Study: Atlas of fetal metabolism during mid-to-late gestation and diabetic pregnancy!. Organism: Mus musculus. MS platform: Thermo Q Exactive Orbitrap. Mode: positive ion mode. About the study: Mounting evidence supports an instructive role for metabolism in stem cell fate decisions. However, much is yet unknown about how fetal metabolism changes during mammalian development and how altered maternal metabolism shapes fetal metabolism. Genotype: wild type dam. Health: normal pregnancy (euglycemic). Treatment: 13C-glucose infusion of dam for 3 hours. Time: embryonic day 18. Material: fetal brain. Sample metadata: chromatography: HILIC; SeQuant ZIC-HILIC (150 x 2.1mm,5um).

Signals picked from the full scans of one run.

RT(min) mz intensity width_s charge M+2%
4.48 117.0656 1.3e4 48 - -
4.53 76.0759 1.3e5 32 - -
4.53 244.0879 6.3e4 32 - -
4.53 198.0863 5.7e4 35 - -
4.53 145.0487 4.8e4 32 - -
4.53 364.1339 4.4e4 26 - -
4.53 257.0518 3.6e4 29 - -
4.53 206.1385 3.5e4 28 - -
4.53 322.1587 3.4e4 29 - -
4.53 210.0781 3.2e4 35 - -
4.53 144.1210 3.0e4 19 - -
4.53 353.1998 2.9e4 22 - -
4.53 399.0167 2.6e4 29 - -
4.53 377.1155 2.3e4 22 - -
4.53 311.0380 2.1e4 16 - -
4.53 132.1281 1.4e4 13 - -
4.58 204.0918 1.5e5 28 - -
4.58 204.1319 1.4e5 35 - -
4.58 200.1748 9.8e4 19 - -
4.58 190.0813 7.2e4 29 1 -
4.58 132.1132 6.5e4 32 - -
4.58 413.1388 6.4e4 32 - -
4.58 102.0661 6.1e4 25 - -
4.58 205.1200 5.7e4 32 - -
4.58 204.1008 4.9e4 28 - -
4.58 197.0772 4.1e4 19 - -
4.58 122.0686 4.1e4 19 - -
4.58 204.0801 3.5e4 19 - -
4.58 132.2236 2.5e4 22 - -
4.58 439.1827 1.5e4 22 - -
4.58 145.0982 1.3e4 22 - -
4.58 107.0701 1.2e4 22 - -
4.63 187.1067 9.8e4 35 - -
4.63 132.0910 6.8e4 35 - -
4.63 85.0278 6.3e4 22 - -
4.63 176.0648 4.1e4 38 - -
4.63 342.3092 3.3e4 28 - -
4.63 152.0695 3.0e4 28 - -
4.63 200.0533 1.8e4 32 - -
4.63 203.8891 1.8e4 22 - -
4.63 449.2213 1.5e4 25 - -
4.69 118.0811 1.6e5 9 - -
4.69 132.1409 1.4e5 13 - -
4.69 132.1080 8.7e4 41 - -
4.69 164.0909 6.5e4 44 - -
4.69 514.3091 5.5e4 44 - -
4.69 174.1115 4.6e4 31 - -
4.69 204.1619 4.0e4 22 - -
4.69 204.1500 3.8e4 25 - -
4.69 132.0562 3.6e4 35 - -
4.69 346.1084 3.5e4 29 - -
4.69 370.1131 3.1e4 35 - -
4.69 100.1120 2.6e4 66 - -
4.69 133.1217 2.2e4 29 - -
4.69 117.1384 2.1e4 16 - -
4.69 366.2096 2.0e4 19 - -
4.69 159.0755 1.8e4 72 - -
4.69 226.1060 1.7e4 125 - -
4.69 327.1643 1.7e4 32 - -
4.69 204.3546 1.4e4 22 - -
4.73 320.1794 1.4e5 22 1 -
4.73 132.1054 1.3e5 44 - -
4.73 132.1426 1.1e5 25 - -
4.73 445.1620 7.9e4 79 1 -
4.73 134.1079 6.3e4 41 - -
4.73 186.1115 5.7e4 34 - -
4.73 117.9829 3.6e4 12 - -
4.73 227.0415 3.4e4 25 - -
4.73 184.0629 2.5e4 38 - -
4.73 392.1458 1.9e4 19 - -
4.73 471.2031 1.7e4 32 - -
4.73 452.1650 1.7e4 19 - -
4.73 86.1054 1.6e4 19 - -
4.79 193.0938 1.6e5 80 1 -
4.79 132.0612 1.5e5 25 - -
4.79 150.0390 1.4e5 28 - -
4.79 118.1209 1.4e5 25 - -
4.79 202.1175 1.3e5 34 - -
4.79 118.0927 1.3e5 28 - -
4.79 150.0092 1.3e5 19 - -
4.79 150.0494 9.7e4 19 - -
4.79 204.1298 9.6e4 38 - -
4.79 192.1584 8.6e4 22 - -
4.79 172.0593 7.2e4 28 - -
4.79 132.1095 7.0e4 41 - -
4.79 102.0549 6.9e4 34 - -
4.79 423.1804 6.9e4 223 - -
4.79 204.0449 5.6e4 29 - -
4.79 427.1055 3.9e4 13 - -
4.79 191.1016 3.6e4 19 - -
4.79 368.1462 3.5e4 16 - -
4.79 193.1537 2.8e4 13 - -
4.79 446.0674 2.7e4 96 - -
4.79 266.1226 2.1e4 25 - -
4.79 282.0987 1.8e4 38 - -
4.84 235.1637 9.8e4 22 - -
4.84 338.1356 7.4e4 22 - -
4.84 194.0212 7.4e4 19 - -
4.84 209.0676 7.1e4 76 - -
4.84 388.1872 6.5e4 31 - -
4.84 176.1384 5.1e4 28 - -
4.84 172.0392 4.3e4 16 - -
4.84 166.0522 2.6e4 22 - -
4.84 532.2650 2.6e4 13 - -
4.84 320.1615 2.1e4 19 - -
4.84 170.0413 2.0e4 13 - -
4.84 416.0255 2.0e4 31 - -
4.84 420.1943 1.9e4 56 - -
4.84 394.1867 1.8e4 86 - -
4.84 224.1267 1.7e4 76 - -
4.89 213.1220 1.8e5 82 - -
4.89 118.0916 1.6e5 28 - -
4.89 150.0524 1.6e5 12 - -
4.89 307.0418 1.6e5 28 1 -
4.89 150.0081 1.1e5 16 - -
4.89 204.0877 9.9e4 22 - -
4.89 212.0580 9.1e4 28 - -
4.89 418.1364 8.9e4 22 - -
4.89 400.1801 8.0e4 25 - -
4.89 151.0544 7.9e4 28 - -
4.89 150.0657 7.6e4 28 - -
4.89 118.0751 7.6e4 25 - -
4.89 268.1022 6.1e4 31 - -
4.89 502.1546 2.8e4 28 - -
4.89 288.1898 2.3e4 25 - -
4.95 118.0958 1.3e5 19 - -
4.95 118.1033 1.2e5 28 - -
4.95 136.0419 1.2e5 25 - -
4.95 118.1194 1.1e5 28 - -
4.95 341.1334 1.1e5 22 - -
4.95 150.0454 8.0e4 16 - -
4.95 117.9837 6.7e4 19 - -
4.95 150.1052 6.5e4 22 - -
4.95 227.0625 5.8e4 28 - -
4.95 150.0813 5.4e4 25 - -
4.95 201.0859 4.3e4 31 - -
4.95 495.1568 2.7e4 19 - -
4.95 149.9110 2.7e4 19 - -
4.95 236.1114 2.3e4 31 - -
4.95 332.0945 1.7e4 22 - -
4.95 434.0357 1.3e4 31 - -
5.00 119.0157 1.8e5 22 - -
5.00 118.0689 1.7e5 25 - -
5.00 118.0504 1.1e5 16 - -
5.00 118.0943 1.1e5 31 - -
5.00 118.0652 8.8e4 28 - -
5.00 218.1124 6.5e4 50 - -
5.00 150.0332 5.3e4 25 - -
5.00 443.2259 4.1e4 28 - -
5.00 393.1741 3.9e4 16 - -
5.00 354.1457 3.6e4 19 - -
5.00 188.0973 3.2e4 19 - -
5.00 336.1744 2.6e4 19 - -
5.00 310.1739 2.5e4 47 - -
5.00 205.1731 1.9e4 19 - -
5.00 151.1108 1.7e4 47 - -
5.00 198.1115 1.7e4 31 - -
5.00 215.1628 1.4e4 53 - -
5.05 144.0800 1.8e5 28 1 66
5.05 250.1544 1.4e5 31 - -
5.05 159.0908 1.2e5 28 - -
5.05 170.0591 8.7e4 22 - -
5.05 132.0803 8.6e4 22 - -
5.05 249.0593 8.5e4 25 - -
5.05 375.2003 6.6e4 28 - -
5.05 431.1661 5.8e4 19 - -
5.05 150.0699 3.4e4 28 - -
5.05 170.9689 2.9e4 28 - -
5.05 132.0649 2.6e4 47 - -
5.05 406.1793 2.5e4 44 - -
5.05 142.0643 2.5e4 12 - -
5.05 160.0748 2.1e4 22 - -
5.05 354.1306 1.8e4 16 - -
5.05 189.0665 1.6e4 16 - -
5.05 117.0655 1.4e4 28 - -
5.10 205.0858 7.9e4 31 - -
5.10 205.0184 3.7e4 22 - -
5.10 188.0405 2.7e4 19 - -
5.10 227.1124 2.6e4 44 - -
5.10 188.1393 2.4e4 22 - -
5.10 143.0719 2.3e4 28 - -
5.10 460.1458 2.2e4 19 - -
5.10 252.1074 1.9e4 16 - -
5.10 205.1361 1.8e4 25 - -
5.10 275.1582 1.7e4 16 - -
5.10 217.1785 1.3e4 41 - -
5.15 350.1011 7.2e4 16 - -
5.15 372.1489 6.9e4 35 - -
5.15 308.1584 6.5e4 25 - -
5.15 147.0757 6.1e4 37 - -
5.15 206.0935 6.1e4 28 - -
5.15 138.0717 5.3e4 19 - -
5.15 215.1378 4.0e4 66 - -
5.15 232.1165 3.9e4 28 - -
5.15 261.1792 3.9e4 25 - -
5.15 130.0641 3.5e4 25 - -
5.15 182.0472 3.1e4 22 - -
5.15 257.1227 2.5e4 31 - -
5.15 188.1008 2.3e4 44 - -
5.21 405.1397 1.6e5 19 1 -
